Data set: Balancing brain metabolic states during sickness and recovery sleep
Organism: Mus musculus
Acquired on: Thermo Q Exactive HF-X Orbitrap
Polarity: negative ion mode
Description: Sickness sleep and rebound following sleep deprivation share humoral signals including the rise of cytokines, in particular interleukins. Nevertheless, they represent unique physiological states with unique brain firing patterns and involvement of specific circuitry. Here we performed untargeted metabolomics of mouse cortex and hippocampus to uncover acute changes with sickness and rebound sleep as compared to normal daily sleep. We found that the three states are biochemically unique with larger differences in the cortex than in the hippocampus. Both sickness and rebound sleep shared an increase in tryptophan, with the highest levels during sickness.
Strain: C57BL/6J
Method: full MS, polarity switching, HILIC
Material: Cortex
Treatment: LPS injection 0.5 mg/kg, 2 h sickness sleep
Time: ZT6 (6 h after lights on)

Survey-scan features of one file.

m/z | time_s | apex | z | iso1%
244.9080 | 678 | 3.9e5 | - | -
170.9969 | 678 | 2.8e5 | - | -
442.0168 | 679 | 1.2e6 | - | -
350.9102 | 679 | 6.4e5 | - | -
121.0294 | 681 | 4.0e6 | - | -
111.0086 | 681 | 1.4e6 | - | -
528.8638 | 681 | 3.9e5 | - | -
101.0606 | 682 | 4.4e6 | - | -
89.0243 | 682 | 1.5e6 | - | -
156.9427 | 682 | 1.3e6 | - | -
171.1027 | 682 | 3.9e5 | - | -
223.0282 | 682 | 2.8e5 | - | -
116.9642 | 684 | 2.8e5 | - | -
121.0293 | 685 | 4.1e6 | - | -
93.0344 | 685 | 4.1e6 | - | -
156.9407 | 685 | 5.2e5 | - | -
147.0297 | 685 | 3.9e5 | - | -
604.0698 | 685 | 2.7e5 | - | -
138.0195 | 686 | 4.1e6 | - | -
111.0086 | 686 | 4.0e6 | 1 | 5
366.9833 | 686 | 1.4e6 | - | -
173.0091 | 686 | 3.7e5 | - | -
703.8522 | 686 | 3.0e5 | - | -
156.9441 | 688 | 2.1e6 | - | -
73.0294 | 688 | 2.0e6 | - | -
199.1702 | 688 | 1.1e6 | - | -
352.8996 | 688 | 8.7e5 | - | -
113.0243 | 688 | 3.8e5 | - | -
121.0293 | 689 | 4.2e6 | - | -
143.1075 | 689 | 3.3e6 | - | -
191.0248 | 689 | 4.4e5 | - | -
171.1390 | 690 | 1.8e6 | - | -
156.9496 | 691 | 9.0e5 | - | -
129.0556 | 691 | 5.1e5 | - | -
174.9381 | 692 | 2.5e6 | - | -
168.9906 | 692 | 1.2e6 | - | -
305.8751 | 692 | 6.7e5 | - | -
174.9392 | 693 | 1.7e6 | - | -
514.9524 | 693 | 9.0e5 | - | -
612.7576 | 693 | 3.7e5 | - | -
103.9988 | 693 | 3.3e5 | - | -
205.0351 | 694 | 2.5e6 | 1 | 7
217.8931 | 694 | 4.6e5 | - | -
156.9618 | 695 | 7.0e5 | - | -
306.8753 | 695 | 2.8e5 | - | -
121.0293 | 697 | 4.2e6 | - | -
314.8993 | 697 | 3.7e6 | - | -
254.9229 | 697 | 4.4e5 | - | -
490.8632 | 697 | 3.3e5 | - | -
174.9370 | 698 | 2.1e6 | - | -
111.0086 | 698 | 4.3e5 | - | -
106.9645 | 700 | 7.1e5 | - | -
156.9297 | 700 | 6.9e5 | - | -
216.9251 | 700 | 4.6e5 | - | -
166.9935 | 701 | 1.3e6 | - | -
157.1231 | 702 | 4.4e6 | - | -
138.0194 | 702 | 3.6e6 | - | -
156.9498 | 702 | 7.6e5 | - | -
462.0667 | 702 | 5.9e5 | - | -
230.5295 | 704 | 8.9e5 | 2 | 23
138.0195 | 705 | 3.7e6 | - | -
112.0515 | 705 | 2.2e6 | - | -
176.9356 | 705 | 2.2e6 | - | -
350.9090 | 705 | 6.9e5 | - | -
350.9736 | 705 | 3.9e5 | - | -
101.0606 | 707 | 4.6e6 | - | -
173.0092 | 707 | 2.9e5 | - | -
87.0451 | 708 | 3.3e6 | - | -
84.0090 | 708 | 1.8e6 | 1 | 6
93.0012 | 708 | 9.5e5 | - | -
156.9497 | 709 | 7.7e5 | - | -
215.9373 | 709 | 4.1e5 | - | -
175.6325 | 709 | 3.3e5 | - | -
138.9321 | 709 | 2.7e5 | - | -
256.9022 | 710 | 4.4e6 | - | -
174.9610 | 710 | 2.8e6 | - | -
350.9332 | 710 | 6.2e5 | - | -
93.0345 | 711 | 3.9e6 | - | -
219.1753 | 711 | 3.5e6 | - | -
174.9379 | 711 | 2.4e6 | - | -
432.8660 | 711 | 1.3e6 | - | -
296.8820 | 711 | 6.8e5 | - | -
156.9298 | 711 | 6.8e5 | - | -
174.9654 | 711 | 5.7e5 | - | -
889.8024 | 711 | 4.0e5 | - | -
278.8715 | 711 | 3.6e5 | - | -
147.9374 | 711 | 3.2e5 | - | -
174.9600 | 712 | 1.7e6 | - | -
73.0295 | 712 | 1.7e6 | - | -
332.9099 | 712 | 1.3e6 | - | -
174.9440 | 712 | 4.7e5 | - | -
246.9051 | 712 | 3.1e5 | - | -
454.8357 | 712 | 2.7e5 | - | -
156.9429 | 713 | 9.9e5 | - | -
133.0869 | 713 | 2.9e5 | - | -
101.0607 | 714 | 4.2e6 | - | -
176.9607 | 714 | 4.2e6 | - | -
101.0608 | 717 | 4.0e6 | - | -
143.1077 | 717 | 3.2e6 | - | -
214.9366 | 717 | 2.8e6 | - | -
174.9753 | 717 | 2.2e6 | - | -
174.9366 | 717 | 1.3e6 | - | -
156.9620 | 717 | 6.6e5 | - | -
96.9695 | 718 | 3.3e6 | - | -
174.9449 | 719 | 6.1e5 | - | -
174.9694 | 719 | 5.1e5 | - | -
87.0450 | 720 | 3.0e6 | - | -
338.9885 | 720 | 2.3e6 | 1 | 8
168.9908 | 720 | 1.3e6 | - | -
129.0920 | 721 | 2.7e6 | - | -
514.9525 | 721 | 7.9e5 | - | -
129.0192 | 721 | 7.4e5 | - | -
173.0092 | 721 | 3.6e5 | - | -
101.0607 | 722 | 4.3e6 | - | -
174.9377 | 722 | 2.2e6 | - | -
237.0073 | 722 | 5.1e5 | - | -
350.8670 | 722 | 3.7e5 | - | -
121.0293 | 723 | 4.0e6 | - | -
214.9365 | 723 | 2.5e6 | - | -
174.9389 | 726 | 1.5e6 | - | -
87.0450 | 727 | 3.4e6 | - | -
143.1075 | 727 | 3.3e6 | - | -
112.0515 | 727 | 2.1e6 | - | -
84.0090 | 727 | 1.6e6 | - | -
174.9357 | 727 | 5.6e5 | - | -
354.8790 | 727 | 5.3e5 | - | -
334.8892 | 727 | 5.3e5 | - | -
93.0345 | 728 | 4.0e6 | - | -
174.9751 | 728 | 1.9e6 | - | -
138.0195 | 729 | 3.6e6 | - | -
350.9733 | 729 | 3.3e5 | 3 | 33
175.6324 | 729 | 2.9e5 | - | -
101.0606 | 730 | 4.1e6 | - | -
112.0515 | 730 | 1.8e6 | - | -
156.9621 | 730 | 5.6e5 | - | -
174.2845 | 730 | 2.9e5 | - | -
713.8390 | 730 | 2.7e5 | - | -
176.9605 | 731 | 3.3e6 | - | -
236.9122 | 731 | 1.1e6 | - | -
219.1752 | 732 | 3.4e6 | - | -
214.9365 | 732 | 2.3e6 | - | -
272.8874 | 733 | 6.5e5 | - | -
73.0294 | 735 | 1.8e6 | - | -
89.0243 | 735 | 1.3e6 | - | -
174.9146 | 735 | 3.1e5 | - | -
177.9256 | 735 | 2.9e5 | - | -
157.1232 | 736 | 4.5e6 | - | -
174.9609 | 736 | 1.9e6 | - | -
256.8712 | 736 | 7.3e5 | - | -
450.8458 | 736 | 3.0e5 | - | -
801.8206 | 736 | 3.0e5 | - | -
101.0606 | 737 | 4.1e6 | - | -
129.0919 | 737 | 2.6e6 | - | -
350.8673 | 737 | 3.3e5 | - | -
174.9522 | 738 | 2.2e6 | - | -
166.9935 | 738 | 1.1e6 | - | -
84.0090 | 739 | 1.8e6 | - | -
275.8817 | 739 | 1.5e6 | 1 | 18
156.9302 | 739 | 5.4e5 | - | -
276.8800 | 739 | 3.9e5 | - | -
174.9760 | 740 | 1.2e6 | - | -
350.9087 | 740 | 5.6e5 | - | -
143.1075 | 742 | 3.1e6 | - | -
156.9625 | 742 | 3.9e5 | - | -
157.1232 | 746 | 4.4e6 | - | -
121.0293 | 746 | 4.3e6 | - | -
143.1076 | 746 | 3.4e6 | - | -
336.8685 | 746 | 2.6e6 | - | -
178.9151 | 746 | 1.0e6 | - | -
512.8322 | 746 | 7.1e5 | - | -
196.8947 | 746 | 4.7e5 | - | -
214.9365 | 748 | 2.1e6 | - | -
174.9694 | 748 | 3.6e5 | - | -
174.9984 | 748 | 2.8e5 | - | -
358.8377 | 749 | 5.5e5 | 1 | 16
534.8702 | 749 | 3.7e5 | - | -
266.8972 | 749 | 2.9e5 | - | -
121.0293 | 750 | 4.4e6 | - | -
219.1752 | 750 | 3.4e6 | - | -
96.9695 | 750 | 3.0e6 | - | -
73.0294 | 750 | 1.9e6 | - | -
93.0344 | 751 | 4.1e6 | - | -
112.0515 | 751 | 2.0e6 | - | -
115.0399 | 751 | 9.8e5 | - | -
176.9606 | 753 | 3.2e6 | - | -
129.0919 | 753 | 2.5e6 | - | -
176.9357 | 753 | 1.4e6 | - | -
174.9653 | 753 | 2.8e5 | - | -
87.0450 | 754 | 3.6e6 | - | -
174.9758 | 754 | 1.4e6 | - | -
143.1075 | 755 | 3.2e6 | - | -
112.0514 | 755 | 2.1e6 | - | -
73.0294 | 757 | 1.9e6 | - | -
96.9695 | 758 | 2.9e6 | - | -
157.1231 | 759 | 4.2e6 | - | -
89.0243 | 759 | 1.2e6 | - | -
496.0260 | 762 | 8.0e5 | 1 | 16
129.0919 | 763 | 2.5e6 | - | -
174.9518 | 763 | 1.9e6 | - | -
320.0619 | 763 | 7.8e5 | 1 | 12
